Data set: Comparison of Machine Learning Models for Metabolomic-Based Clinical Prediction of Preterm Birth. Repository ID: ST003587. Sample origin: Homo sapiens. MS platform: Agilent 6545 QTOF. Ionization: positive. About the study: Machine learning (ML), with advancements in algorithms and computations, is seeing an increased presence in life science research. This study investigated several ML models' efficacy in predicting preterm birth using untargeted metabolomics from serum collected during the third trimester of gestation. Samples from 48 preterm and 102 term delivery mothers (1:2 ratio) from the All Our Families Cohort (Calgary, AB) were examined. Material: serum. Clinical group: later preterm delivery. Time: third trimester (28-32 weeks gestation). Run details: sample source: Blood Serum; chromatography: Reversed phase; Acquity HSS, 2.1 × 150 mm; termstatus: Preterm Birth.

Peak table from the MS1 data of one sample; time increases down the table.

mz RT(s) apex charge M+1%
261.109 319 2.2e3 1 16
223.093 320 1.2e3 - -
449.234 320 1.1e3 - -
450.241 320 9.1e2 2 37
327.176 320 6.9e2 - -
245.114 321 1.8e3 - -
231.022 321 2.2e3 - -
267.156 321 7.8e2 - -
228.128 321 6.9e2 - -
221.114 322 1.4e3 - -
719.444 322 5.5e2 - -
325.124 322 2.4e3 1 16
163.073 323 8.8e2 - -
293.135 323 5.6e2 - -
215.065 323 1.2e3 - -
218.211 324 1.4e3 - -
207.099 324 2.0e3 - -
125.541 324 7.0e2 - -
472.255 324 6.9e2 2 62
359.202 324 5.3e2 - -
285.130 325 1.7e3 - -
272.185 325 1.5e3 - -
223.130 325 1.4e3 - -
197.117 325 1.4e3 - -
331.171 325 7.4e2 - -
619.750 326 1.5e3 2 65
197.078 326 6.0e2 - -
638.723 326 1.4e3 2 66
630.740 326 9.2e2 2 58
237.109 326 1.8e3 - -
523.307 327 2.5e3 1 26
286.200 327 6.8e2 - -
209.114 327 1.5e3 - -
107.070 327 8.5e2 - -
121.557 327 8.3e2 - -
247.085 327 1.7e3 - -
101.043 327 1.2e3 - -
493.260 327 7.7e2 - -
145.017 327 7.4e2 - -
373.182 328 1.4e3 - -
494.266 328 6.9e2 - -
425.299 328 2.2e3 1 24
194.086 328 9.7e2 - -
223.169 329 9.2e2 - -
359.007 329 5.9e2 - -
241.203 329 2.6e3 2 30
299.181 329 9.0e2 - -
293.141 329 6.4e2 - -
191.068 329 1.8e3 - -
608.376 329 6.7e2 - -
386.240 329 6.4e2 - -
227.161 329 6.3e2 - -
287.146 330 3.6e3 1 13
343.171 330 2.5e3 1 14
300.252 330 5.5e2 - -
182.190 330 1.3e3 - -
123.081 330 8.3e2 - -
134.547 331 1.3e3 - -
233.075 331 8.7e2 - -
214.143 331 8.0e2 - -
255.157 331 5.9e2 - -
273.168 331 2.2e3 1 16
211.094 331 1.4e3 - -
227.059 331 9.4e2 - -
171.101 331 5.8e2 - -
567.333 331 1.8e3 - -
516.282 331 5.6e2 - -
253.140 332 3.2e3 1 12
109.064 332 5.4e2 - -
223.093 332 1.5e3 - -
345.187 332 8.4e2 - -
375.197 332 7.9e2 - -
497.308 332 7.9e2 - -
215.127 333 7.2e2 - -
241.140 334 5.2e2 - -
225.146 334 7.2e2 - -
277.140 334 5.3e2 - -
160.991 335 2.6e3 - -
235.153 335 1.8e3 - -
202.017 335 1.4e3 - -
208.034 335 1.1e3 - -
538.293 335 5.9e2 - -
269.135 335 2.7e3 1 14
217.989 335 8.3e2 - -
283.150 335 1.9e3 1 20
137.054 335 1.0e3 - -
159.065 335 5.7e2 - -
563.198 336 6.6e2 - -
197.115 336 1.8e3 - -
101.060 336 1.6e3 - -
213.073 336 5.4e2 - -
239.125 337 1.3e3 - -
249.109 337 3.3e3 - -
245.174 337 1.3e3 - -
351.110 337 1.0e3 - -
611.359 337 1.0e3 1 29
99.080 338 3.4e3 1 10
221.078 338 2.9e3 1 10
205.083 338 1.2e3 - -
136.056 338 8.1e2 - -
247.086 338 6.8e2 - -
541.230 338 5.2e2 - -
172.028 338 2.4e3 - -
235.092 338 2.1e3 - -
71.085 338 1.2e3 - -
218.087 338 1.2e3 - -
281.098 338 7.9e2 - -
208.130 338 7.8e2 - -
112.991 338 6.2e2 - -
292.070 338 3.4e3 1 10
188.000 338 2.3e3 - -
465.199 338 2.0e3 1 21
202.113 338 1.4e3 - -
117.091 338 1.2e3 - -
482.189 338 1.0e3 - -
217.081 338 9.8e2 - -
434.158 338 7.9e2 - -
403.228 338 6.7e2 - -
405.205 338 5.5e2 - -
189.089 338 5.3e2 - -
307.151 338 5.3e2 - -
238.142 338 5.1e2 - -
161.065 339 1.8e3 - -
223.048 339 8.3e2 - -
156.068 339 8.0e2 - -
86.517 339 7.3e2 - -
212.098 339 6.6e2 - -
377.046 339 5.4e2 - -
155.038 339 5.1e2 - -
275.100 340 2.3e3 - -
186.221 340 1.4e3 - -
419.224 340 1.1e3 1 26
167.117 340 7.3e2 - -
177.088 340 2.5e3 - -
184.206 340 1.4e3 - -
142.122 340 9.0e2 - -
234.111 341 8.2e2 - -
267.120 341 1.1e3 - -
139.112 341 5.2e2 - -
128.107 341 1.2e3 - -
416.314 342 3.4e3 1 23
239.161 342 9.7e2 - -
181.120 342 8.7e2 - -
267.156 343 6.1e2 - -
207.159 344 1.2e3 - -
192.065 344 6.2e2 - -
333.143 344 8.4e2 - -
263.125 344 5.1e2 - -
494.300 344 1.2e3 - -
247.153 344 5.8e2 - -
491.159 344 5.5e2 - -
233.201 345 7.6e2 - -
489.161 345 6.3e2 - -
176.071 345 5.9e2 - -
253.140 346 1.6e3 - -
151.070 346 1.6e3 - -
153.128 346 1.5e3 - -
463.249 346 1.1e3 1 26
135.117 346 8.5e2 - -
347.137 346 5.2e2 - -
263.185 346 7.7e2 - -
98.984 347 1.4e3 - -
227.164 347 1.1e3 - -
315.177 347 6.7e2 - -
210.111 347 2.4e3 - -
224.126 347 5.2e2 - -
310.200 348 1.9e3 - -
309.129 348 5.9e2 - -
265.104 349 9.4e2 - -
203.104 349 6.2e2 - -
507.276 349 6.1e2 - -
241.140 349 2.3e3 - -
249.109 349 2.3e3 - -
200.128 349 2.0e3 - -
314.231 349 1.5e3 - -
444.309 349 7.2e2 - -
300.216 349 1.7e3 - -
274.140 349 1.6e3 - -
269.099 349 1.6e3 - -
301.161 349 5.3e2 - -
156.050 349 5.2e2 - -
246.130 350 1.7e3 - -
251.088 350 7.1e2 - -
359.008 350 6.8e2 - -
327.176 350 5.4e2 - -
302.155 350 5.2e2 - -
311.146 350 1.1e3 - -
341.189 350 7.1e2 - -
276.083 350 2.5e3 - -
469.191 350 7.5e2 - -
296.107 350 7.4e2 - -
533.186 350 7.1e2 - -
220.086 350 6.8e2 - -
338.096 350 5.8e2 - -
343.066 351 3.0e3 - -
155.038 351 2.9e3 - -
281.097 351 2.4e3 - -
419.194 351 2.4e3 1 25
297.061 351 2.2e3 - -
219.088 351 1.7e3 2 30
212.599 351 7.5e2 - -
189.050 351 7.2e2 - -
140.068 351 7.1e2 - -
567.166 351 5.4e2 - -
321.121 351 3.9e3 1 13
188.000 351 3.8e3 1 9
223.048 351 2.7e3 - -
107.966 351 2.4e3 - -
313.147 351 2.0e3 2 29
403.228 351 1.2e3 - -
324.134 351 1.2e3 2 34
263.057 351 8.1e2 - -
203.111 351 8.0e2 - -
314.147 351 6.9e2 - -
231.107 351 6.9e2 - -
382.038 351 5.8e2 - -
332.119 351 5.6e2 - -
301.144 351 5.6e2 - -
462.024 351 5.1e2 - -
202.113 351 3.9e3 2 31
235.091 351 2.5e3 - -
229.075 351 2.1e3 - -
377.046 351 1.4e3 - -
455.170 351 1.0e3 - -
327.142 351 7.9e2 2 34
243.940 351 6.9e2 - -
550.177 351 6.9e2 - -
334.137 351 6.8e2 - -
428.043 351 5.5e2 - -
217.087 351 5.4e2 - -
365.048 351 5.2e2 - -
212.098 352 3.6e3 - -
360.056 352 2.5e3 - -
291.051 352 2.0e3 - -
117.091 352 1.6e3 - -
345.157 352 9.6e2 - -
456.140 352 8.8e2 - -
432.163 352 7.3e2 - -
339.094 352 6.7e2 - -
259.102 352 5.9e2 - -
277.083 352 5.2e2 - -
205.083 352 3.8e3 1 13
203.065 352 9.0e2 - -
582.352 352 7.4e2 - -
331.616 352 6.2e2 - -
449.221 352 5.3e2 - -
161.065 352 1.7e3 - -
336.085 352 5.2e2 - -
375.234 353 3.6e3 1 17
581.349 353 3.1e3 - -
329.192 353 1.9e3 - -
196.131 353 1.1e3 - -
402.299 353 7.0e2 - -
283.151 354 2.1e3 1 15
71.085 354 1.9e3 - -
237.109 354 1.2e3 - -
241.104 354 1.2e3 - -
172.028 354 3.1e3 - -
136.056 354 1.4e3 - -
430.330 354 1.7e3 1 26
290.044 354 9.3e2 - -
281.135 354 8.0e2 - -
274.658 354 5.4e2 - -
156.068 355 1.1e3 - -
156.138 355 1.0e3 - -
112.990 355 1.0e3 - -
123.081 355 1.0e3 - -
251.124 356 1.3e3 - -
279.155 356 1.0e3 - -
86.517 356 6.6e2 - -
355.125 356 6.0e2 - -
263.126 356 5.1e2 - -
551.302 356 7.5e2 - -
229.141 356 2.4e3 - -
179.105 357 2.0e3 - -
273.167 357 1.4e3 - -
625.375 357 1.8e3 1 32
374.214 357 1.4e3 - -
208.102 357 5.2e2 - -
233.078 357 2.9e3 1 12
357.187 357 1.1e3 - -
223.130 358 3.1e3 1 15
169.086 358 5.5e2 - -
223.093 358 1.0e3 - -
152.016 358 9.2e2 - -
327.176 358 8.1e2 - -
289.140 359 1.2e3 - -
195.099 359 1.2e3 - -
209.078 359 1.2e3 - -
139.112 359 6.9e2 - -
287.182 359 1.7e3 - -
144.138 360 2.9e3 - -
333.143 360 8.1e2 - -
310.200 360 6.2e2 - -
224.126 361 8.5e2 - -
343.171 361 6.0e2 - -
595.328 361 6.2e2 - -
177.006 362 6.7e2 - -
280.018 362 1.3e3 - -
295.151 362 1.1e3 - -
669.401 362 8.6e2 - -
149.023 363 8.0e2 - -
346.195 363 7.7e2 - -
389.213 363 7.0e2 - -
219.098 363 5.7e2 - -
142.122 364 6.1e2 - -
181.122 364 6.1e2 - -
464.290 364 1.3e3 - -
261.103 364 1.2e3 - -
108.051 364 7.4e2 - -
177.148 365 1.2e3 - -
101.096 365 6.7e2 - -
198.148 365 5.2e2 - -
309.130 365 1.9e3 - -
163.568 365 1.0e3 - -
128.564 365 7.5e2 - -
229.143 365 3.5e3 1 14
368.208 365 9.1e2 - -
247.153 365 8.0e2 - -
291.117 366 9.3e2 - -
317.192 366 9.2e2 - -
244.026 366 6.5e2 - -
222.044 366 7.4e2 - -
143.054 366 7.1e2 - -
172.133 366 5.6e2 - -
257.117 366 5.1e2 - -
239.161 367 2.2e3 1 13
237.146 367 1.8e3 - -
315.156 367 1.6e3 1 17
508.315 368 1.3e3 - -
271.150 368 2.8e3 - -
255.120 368 1.0e3 - -
390.221 368 8.2e2 2 45
202.099 369 1.5e3 - -
224.081 369 6.0e2 - -
225.110 369 9.9e2 - -
433.239 369 5.4e2 - -
296.147 370 6.0e2 - -
285.095 370 1.1e3 - -
211.094 371 1.3e3 - -
125.096 371 9.8e2 - -
233.076 371 6.1e2 - -
343.171 371 6.0e2 - -
303.119 372 2.1e3 - -
552.342 372 1.2e3 - -
412.234 373 6.3e2 - -
233.114 373 1.5e3 - -
434.246 373 5.1e2 - -
361.218 374 6.3e2 - -
477.265 374 6.2e2 - -
325.160 374 5.5e2 - -
357.187 374 3.7e3 1 15
241.140 375 2.0e3 - -
236.128 375 6.1e2 - -
302.232 375 9.3e2 - -
239.162 375 2.9e3 1 14
237.109 376 2.0e3 1 15
180.048 376 2.2e3 - -
183.149 376 1.1e3 - -
305.135 376 9.8e2 - -
596.368 376 1.1e3 - -
341.192 376 5.8e2 - -
231.099 377 5.3e2 - -
197.078 377 2.1e3 - -
225.146 377 1.1e3 - -
229.143 378 1.3e3 - -
311.181 378 7.1e2 - -
640.394 378 8.0e2 - -
521.291 378 6.5e2 - -
249.109 378 1.3e3 - -
267.119 379 3.3e3 1 13
105.033 379 7.7e2 - -
243.156 379 1.3e3 - -
255.120 379 2.9e3 1 17
639.391 379 2.6e3 - -
314.231 379 1.4e3 - -
227.126 379 6.3e2 - -
565.318 380 6.9e2 - -
302.031 380 6.0e2 - -
291.120 380 5.4e2 - -
285.166 380 8.8e2 - -
326.982 380 5.7e2 - -
261.109 381 1.8e3 1 18
235.130 381 1.9e3 - -
363.215 381 1.5e3 1 40
177.090 382 5.4e2 - -
208.075 382 2.2e3 2 26
209.115 382 1.6e3 - -
399.176 382 1.2e3 - -
222.146 383 1.6e3 1 20
353.202 383 1.3e3 - -
683.416 383 1.6e3 - -
299.146 383 1.3e3 - -
252.156 383 8.6e2 - -
235.094 384 2.5e3 1 15
190.086 384 1.2e3 - -
375.216 384 1.6e3 2 36
197.114 384 1.0e3 - -
130.065 384 8.4e2 - -
157.077 384 1.7e3 - -
